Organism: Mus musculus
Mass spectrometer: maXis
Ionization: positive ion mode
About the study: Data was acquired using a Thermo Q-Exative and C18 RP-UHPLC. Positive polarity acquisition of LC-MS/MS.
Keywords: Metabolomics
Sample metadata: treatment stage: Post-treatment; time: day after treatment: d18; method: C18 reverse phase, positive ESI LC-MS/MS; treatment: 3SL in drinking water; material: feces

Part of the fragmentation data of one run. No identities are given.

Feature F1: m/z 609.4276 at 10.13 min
+++ (>50%): 609.427 | + (<10%): 108.088, 115.079, 175.139, 197.123, 233.176, 313.205, 331.214, 371.245, 380.252, 380.756, 387.242, 389.261, 409.271, 429.289, 438.297, 447.301, 448.308, 467.317, 467.819, 505.346, 506.355, 561.373, 563.389

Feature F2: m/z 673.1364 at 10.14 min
+++ (>50%): 673.137 | + (<10%): 117.094, 347.212, 375.241, 388.251, 389.259, 417.272, 438.299, 446.293, 447.302, 463.295, 475.318, 504.335, 505.347, 533.357, 563.388, 621.430, 625.106, 671.452

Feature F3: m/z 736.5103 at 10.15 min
+++ (>50%): 736.512 | + (<10%): 99.083, 117.092, 157.127, 233.180, 337.223, 361.225, 389.255, 395.259, 402.259, 405.254, 410.266, 417.272, 439.290, 460.784, 468.305, 482.319, 497.331, 504.340, 511.858, 512.337, 547.860, 651.442, 672.802, 673.145, 682.122, 687.478, 687.812, 688.144, 688.475, 695.468, 697.727, 709.485, 716.819, 725.466, 733.477

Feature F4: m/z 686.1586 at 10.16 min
+++ (>50%): 682.470, 682.803, 683.135 | ++ (10-50%): 175.140, 371.247, 380.251, 381.243, 389.260, 409.275, 410.264, 439.287, 447.303, 448.309, 468.307, 496.336, 497.328, 505.342, 526.349, 563.387, 621.433, 679.475, 681.458, 682.131, 683.472

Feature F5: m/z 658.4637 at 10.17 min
+++ (>50%): 658.463 | + (<10%): 99.083, 108.088, 115.081, 117.094, 175.136, 233.180, 255.162, 313.207, 337.214, 361.228, 380.252, 389.260, 395.259, 419.273, 424.282, 429.286, 431.301, 438.799, 447.306, 453.306, 482.326, 505.348, 511.347, 563.395, 609.774, 651.447, 655.445

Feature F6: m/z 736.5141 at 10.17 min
+++ (>50%): 736.515 | + (<10%): 117.093, 173.102, 191.131, 233.179, 313.209, 361.228, 391.238, 395.255, 405.258, 409.278, 419.266, 447.298, 463.297, 468.318, 475.322, 489.326, 490.821, 512.840, 521.345, 533.361, 563.393, 591.403, 621.430, 651.443, 682.457, 682.796, 687.484, 687.818, 688.151, 688.815, 733.524

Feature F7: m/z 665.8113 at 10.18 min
+++ (>50%): 117.093, 351.231, 359.231, 380.253, 388.254, 389.261, 405.256, 409.274, 417.273, 446.296, 446.795, 447.303, 453.310, 474.313, 475.319, 504.341, 504.840, 505.350, 533.366 | ++ (10-50%): 175.138, 186.129, 215.148, 255.162, 347.216, 371.247, 387.250, 402.265, 424.282, 438.297, 467.318, 475.823, 491.323, 496.346, 562.382, 563.395, 579.393

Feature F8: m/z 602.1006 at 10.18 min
+++ (>50%): 117.094, 380.254, 389.261, 409.278, 438.300, 447.305, 467.319 | ++ (10-50%): 157.108, 175.137, 186.128, 233.180, 255.161, 313.205, 331.219, 342.226, 351.235, 371.248, 380.757, 390.265, 400.269, 409.777, 410.277, 429.299, 438.803, 448.308, 458.316, 467.826, 496.341, 503.333, 505.346, 506.357, 525.368, 525.872, 554.387, 563.392, 583.409

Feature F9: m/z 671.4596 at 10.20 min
+++ (>50%): 389.247, 447.286, 463.284, 621.407, 667.768, 668.443 | ++ (10-50%): 117.090, 177.116, 186.125, 359.220, 371.236, 388.237, 405.242, 409.259, 446.277, 467.302, 475.298, 496.323, 504.316, 505.326, 521.324, 563.369, 579.363, 624.418

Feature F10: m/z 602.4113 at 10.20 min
+++ (>50%): 117.089, 175.134, 380.241, 389.248, 409.259, 438.283, 447.287, 467.300, 505.329 | ++ (10-50%): 115.075, 186.121, 313.194, 322.200, 331.204, 342.218, 351.221, 351.723, 371.236, 380.746, 387.230, 390.248, 400.257, 409.763, 438.785, 439.282, 467.806, 496.325, 496.823, 503.303, 506.335, 525.343, 545.358, 554.364, 561.354, 563.373, 583.388

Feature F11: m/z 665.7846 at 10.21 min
+++ (>50%): 117.091, 186.122, 255.151, 330.197, 347.201, 388.239, 389.246, 405.242, 409.260, 417.257, 438.280, 446.279, 446.781, 447.283, 475.295, 496.821, 503.310, 505.328, 533.839, 664.088 | ++ (10-50%): 233.171, 313.195, 351.222, 371.235, 380.244, 409.763, 417.757, 437.271, 448.293, 467.305, 468.305, 504.323, 533.337, 562.363, 643.759, 663.763

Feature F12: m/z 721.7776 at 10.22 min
+++ (>50%): 721.778 | + (<10%): 117.084, 133.079, 175.123, 233.158, 374.205, 403.225, 432.246, 446.258, 447.264, 461.263, 463.260, 467.277, 468.777, 477.271, 482.279, 490.281, 497.285, 526.310, 526.820, 621.379, 651.391, 658.413, 667.388, 672.748, 673.081, 673.419, 679.416

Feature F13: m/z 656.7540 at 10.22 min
+++ (>50%): 389.227, 424.248, 447.266, 453.267, 477.275, 505.304, 511.307, 609.374, 621.382, 651.393 | ++ (10-50%): 117.084, 175.123, 395.229, 409.243, 419.239, 438.263, 438.760, 467.280, 482.289, 503.287, 535.320, 563.342, 593.350

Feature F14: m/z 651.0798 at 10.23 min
+++ (>50%): 117.085, 351.200, 361.197, 366.210, 380.225, 389.227, 395.229, 409.243, 419.240, 424.248, 438.260, 447.267, 453.267, 477.277, 482.286 | ++ (10-50%): 313.183, 337.189, 371.219, 380.726, 395.727, 409.745, 424.745, 433.250, 460.272, 467.280, 496.301, 496.802, 505.305, 511.306, 518.316, 535.312, 540.329, 569.345, 593.354, 621.385, 649.388

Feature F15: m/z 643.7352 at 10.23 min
+++ (>50%): 643.733 | + (<10%): 87.039, 99.075, 108.081, 115.069, 117.085, 133.078, 137.098, 157.112, 175.124, 179.103, 255.145, 313.179, 331.188, 344.195, 371.220, 375.219, 380.221, 389.229, 393.226, 431.261, 433.251, 438.266, 447.267, 491.288, 505.303, 549.325, 563.343, 621.388

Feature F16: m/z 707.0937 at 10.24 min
+++ (>50%): 707.094 | + (<10%): 87.040, 117.082, 175.122, 233.156, 313.177, 347.182, 351.199, 361.191, 373.206, 395.218, 402.233, 409.236, 424.234, 447.258, 463.255, 477.272, 482.271, 505.297, 549.325, 563.338, 593.340, 651.378, 658.061, 658.395, 658.729, 679.412, 681.390, 687.401, 687.752

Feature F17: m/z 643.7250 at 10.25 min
+++ (>50%): 643.725 | + (<10%): 117.083, 166.120, 175.119, 186.110, 351.201, 361.190, 371.212, 373.210, 375.205, 380.220, 389.224, 402.232, 409.236, 431.243, 433.247, 438.258, 447.261, 460.266, 460.771, 487.293, 491.286, 505.303, 549.325, 563.335, 621.374

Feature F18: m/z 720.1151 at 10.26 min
+++ (>50%): 447.262, 461.259, 679.414, 716.427, 716.759, 717.096, 717.428 | ++ (10-50%): 117.082, 151.073, 186.111, 319.149, 380.218, 389.222, 432.237, 490.274, 505.297, 519.297, 548.316, 563.339, 577.333, 667.372, 672.733, 673.076, 686.158, 717.755

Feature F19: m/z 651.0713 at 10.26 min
+++ (>50%): 361.194, 366.204, 380.219, 389.225, 395.224, 409.237, 419.231, 424.239, 438.756, 447.260, 453.264 | ++ (10-50%): 117.082, 172.096, 233.158, 322.178, 331.183, 337.184, 351.202, 366.703, 395.727, 402.227, 402.732, 420.234, 424.742, 438.253, 453.760, 467.273, 477.269, 481.785, 482.278, 482.779, 505.296, 511.300, 535.304, 563.337, 609.358

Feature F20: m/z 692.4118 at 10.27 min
+++ (>50%): 692.410 | + (<10%): 99.072, 103.030, 108.077, 117.081, 157.107, 175.119, 186.106, 223.127, 331.188, 342.191, 359.190, 389.221, 402.228, 402.731, 424.239, 431.243, 433.246, 438.242, 446.249, 447.259, 453.260, 496.287, 504.282, 505.291, 563.327, 637.363, 643.379, 643.712, 644.055, 672.725, 673.065, 687.446

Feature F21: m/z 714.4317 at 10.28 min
+++ (>50%): 117.081, 175.121, 380.213, 389.217, 432.234, 438.251, 447.257, 461.252, 490.273, 658.059, 658.392, 692.073, 692.407, 712.408 | ++ (10-50%): 177.098, 197.102, 307.159, 316.162, 319.149, 351.193, 373.204, 377.183, 403.216, 409.237, 433.243, 435.218, 467.270, 489.268, 496.788, 519.291, 548.306, 563.326, 621.365, 659.062, 692.743, 712.078

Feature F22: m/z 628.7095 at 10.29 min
+++ (>50%): 628.708 | + (<10%): 108.078, 115.067, 117.081, 157.111, 175.116, 186.106, 233.156, 313.173, 331.177, 351.692, 375.202, 389.221, 390.216, 408.219, 409.234, 438.249, 447.257, 467.277, 468.282, 496.788, 503.270, 505.294, 525.804, 563.332, 621.368

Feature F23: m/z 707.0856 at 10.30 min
+++ (>50%): 707.086 | + (<10%): 133.074, 175.119, 333.159, 351.194, 389.217, 391.199, 409.235, 410.224, 438.252, 439.244, 447.256, 467.275, 468.263, 497.282, 505.296, 526.299, 555.316, 563.330, 621.366, 679.403

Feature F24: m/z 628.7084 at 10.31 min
+++ (>50%): 628.708 | + (<10%): 117.079, 233.154, 313.171, 371.212, 380.213, 380.716, 389.218, 409.232, 409.730, 438.251, 438.754, 447.256, 448.254, 467.270, 467.778, 505.292, 525.306, 563.333, 621.369, 622.368

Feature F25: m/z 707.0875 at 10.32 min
+++ (>50%): 707.088 | + (<10%): 81.065, 117.080, 157.110, 333.162, 380.210, 389.220, 409.233, 410.224, 410.726, 417.223, 438.750, 447.256, 468.264, 468.765, 496.287, 497.277, 505.293, 526.297, 555.319, 563.334, 584.341, 613.353, 621.367, 622.385, 623.344, 658.725, 679.405, 681.386

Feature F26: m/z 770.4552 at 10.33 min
+++ (>50%): 770.456 | + (<10%): 115.067, 389.217, 393.184, 405.214, 407.194, 419.223, 425.229, 433.242, 453.263, 467.271, 475.277, 482.275, 490.281, 521.293, 533.302, 562.311, 579.329, 635.379, 692.079, 692.409, 692.734, 706.754, 707.093, 721.432, 721.761, 722.096, 722.431, 724.419, 725.398, 739.427, 750.774, 753.428, 767.438, 768.452

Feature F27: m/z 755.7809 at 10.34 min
+++ (>50%): 755.782 | + (<10%): 172.094, 333.160, 347.180, 381.195, 417.226, 424.232, 424.737, 435.227, 446.250, 447.239, 453.251, 468.264, 475.260, 497.274, 526.296, 535.301, 563.331, 607.367, 677.392, 677.746, 692.075, 692.410, 692.757, 706.752, 707.088, 707.426, 707.753, 708.092, 708.424, 736.432

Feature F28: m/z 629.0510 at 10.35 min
+++ (>50%): 629.052 | + (<10%): 233.158, 313.177, 322.174, 331.185, 371.217, 380.219, 389.224, 409.235, 429.254, 438.255, 438.758, 447.260, 467.278, 496.299, 503.285, 505.301, 525.313, 563.337, 621.375, 622.375

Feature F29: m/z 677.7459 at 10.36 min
+++ (>50%): 677.747 | + (<10%): 115.067, 117.081, 157.111, 233.158, 313.173, 366.202, 389.221, 395.224, 409.238, 419.231, 424.243, 429.248, 438.253, 447.263, 467.274, 467.779, 482.281, 505.303, 511.803, 535.307, 563.333, 621.372, 629.051, 629.383, 642.380, 651.383, 674.891, 675.141, 675.397, 675.653

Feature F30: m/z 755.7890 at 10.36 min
+++ (>50%): 755.790 | + (<10%): 175.121, 342.200, 352.186, 371.212, 417.240, 419.238, 424.242, 425.234, 431.242, 446.255, 447.258, 468.270, 475.275, 505.301, 512.291, 535.310, 541.315, 607.359, 643.385, 678.075, 692.083, 692.420, 701.414, 706.753, 707.093, 707.427, 707.763, 709.078, 737.448
